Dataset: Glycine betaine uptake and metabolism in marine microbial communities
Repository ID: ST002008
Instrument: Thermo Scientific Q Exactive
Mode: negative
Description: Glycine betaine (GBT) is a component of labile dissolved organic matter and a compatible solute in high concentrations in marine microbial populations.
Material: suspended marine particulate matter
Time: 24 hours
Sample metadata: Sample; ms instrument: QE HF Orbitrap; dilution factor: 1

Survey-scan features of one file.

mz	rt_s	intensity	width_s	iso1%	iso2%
98.9656	565	5.3e6	60	-	-
128.8911	568	4.5e6	8	13	-
130.8882	569	5.2e6	8	11	39
155.9102	570	1.2e6	5	12	87
61.9870	571	2.9e6	13	-	-
170.8324	571	1.6e6	7	-	-
61.0165	571	1.1e6	8	-	-
60.0079	572	2.1e6	41	-	-
60.9667	572	1.3e6	7	-	-
60.9830	573	1.2e6	14	-	-
60.9837	575	1.1e6	4	-	-
61.9870	578	3.3e6	15	-	-
132.8667	578	1.8e6	4	-	-
134.8639	578	1.1e6	5	-	-
106.0399	580	6.4e6	7	7	-
107.0351	580	2.1e6	7	-	-
132.0556	580	1.1e6	7	-	-
167.0202	581	3.1e6	13	5	-
83.0238	581	1.5e6	18	-	-
135.0288	584	1.7e6	17	-	-
75.0075	584	1.0e6	74	-	-
60.9829	589	1.5e6	13	-	-
60.9879	591	6.9e6	32	-	-
61.9870	593	2.4e6	57	-	-
61.0004	593	1.5e6	29	-	-
115.0025	595	3.4e6	8	7	-
253.0929	595	3.2e6	12	10	-
60.9831	597	1.4e6	12	-	-
94.9794	598	2.7e6	35	-	-
60.9666	601	1.5e6	5	-	-
61.0167	601	1.0e6	7	-	-
94.9794	604	2.7e6	4	-	-
60.9957	607	7.2e6	51	-	-
106.0399	608	6.1e6	6	5	-
107.0351	608	2.2e6	6	-	-
60.9830	608	1.3e6	8	-	-
132.0557	608	1.3e6	6	-	-
109.0396	610	1.2e6	6	-	-
145.0510	610	1.2e6	7	-	-
60.9666	613	1.5e6	11	-	-
61.0166	614	1.1e6	5	-	-
94.9794	618	2.9e6	21	-	-
60.9878	619	7.0e6	19	-	-
124.0062	619	3.5e6	15	-	-
61.0004	620	1.6e6	34	-	-
128.0314	624	2.0e6	13	-	-
106.0399	625	4.5e6	5	8	-
60.0079	625	2.5e6	35	-	-
107.0351	625	1.4e6	5	-	-
80.9639	625	1.2e6	70	-	-
253.0928	629	2.5e6	13	10	-
60.9827	629	1.4e6	8	-	-
94.9794	631	2.9e6	6	-	-
60.9668	631	1.3e6	5	-	-
61.0166	632	1.1e6	5	-	-
60.9823	635	1.0e6	5	-	-
94.9794	644	1.0e7	26	-	-
172.9571	644	2.6e6	13	-	-
61.0012	644	1.5e6	5	-	-
76.9688	645	1.0e6	20	-	-
61.0166	646	1.4e6	5	-	-
60.9665	646	1.3e6	7	-	-
121.0284	649	3.0e6	14	8	-
61.0169	649	1.0e6	5	-	-
165.0185	650	8.6e6	14	9	-
61.9870	652	2.5e6	11	-	-
60.9830	658	1.5e6	23	-	-
267.0722	668	3.8e6	11	10	-
61.0004	668	1.6e6	16	-	-
60.9667	669	1.4e6	10	-	-
60.9828	670	1.5e6	5	-	-
61.0010	672	1.3e6	3	-	-
60.9879	673	7.5e6	64	-	-
60.9829	675	1.3e6	6	-	-
60.0079	676	2.4e6	53	-	-
106.0399	680	1.7e7	4	5	-
107.0351	680	6.1e6	4	-	-
83.0238	680	5.1e6	4	-	-
109.0395	680	4.6e6	4	-	-
65.0132	680	3.0e6	4	-	-
145.0510	680	2.7e6	4	-	-
132.0556	680	2.5e6	4	-	-
91.0289	680	2.3e6	4	-	-
61.9870	680	2.2e6	96	-	-
92.0242	680	1.9e6	4	-	-
148.0507	680	1.6e6	5	-	-
131.0352	680	1.4e6	4	-	-
122.0348	680	1.4e6	7	-	-
163.0616	680	1.4e6	4	-	-
136.0505	680	1.3e6	4	-	-
134.0349	680	1.3e6	4	-	-
68.0129	680	1.3e6	5	-	-
82.0286	680	1.3e6	4	-	-
120.0556	680	1.1e6	4	-	-
108.0191	680	1.1e6	7	-	-
121.0508	680	1.1e6	4	-	-
80.9639	680	1.0e6	87	-	-
105.0446	680	1.0e6	4	-	-
157.0510	680	1.0e6	4	-	-
60.9668	685	1.4e6	4	-	-
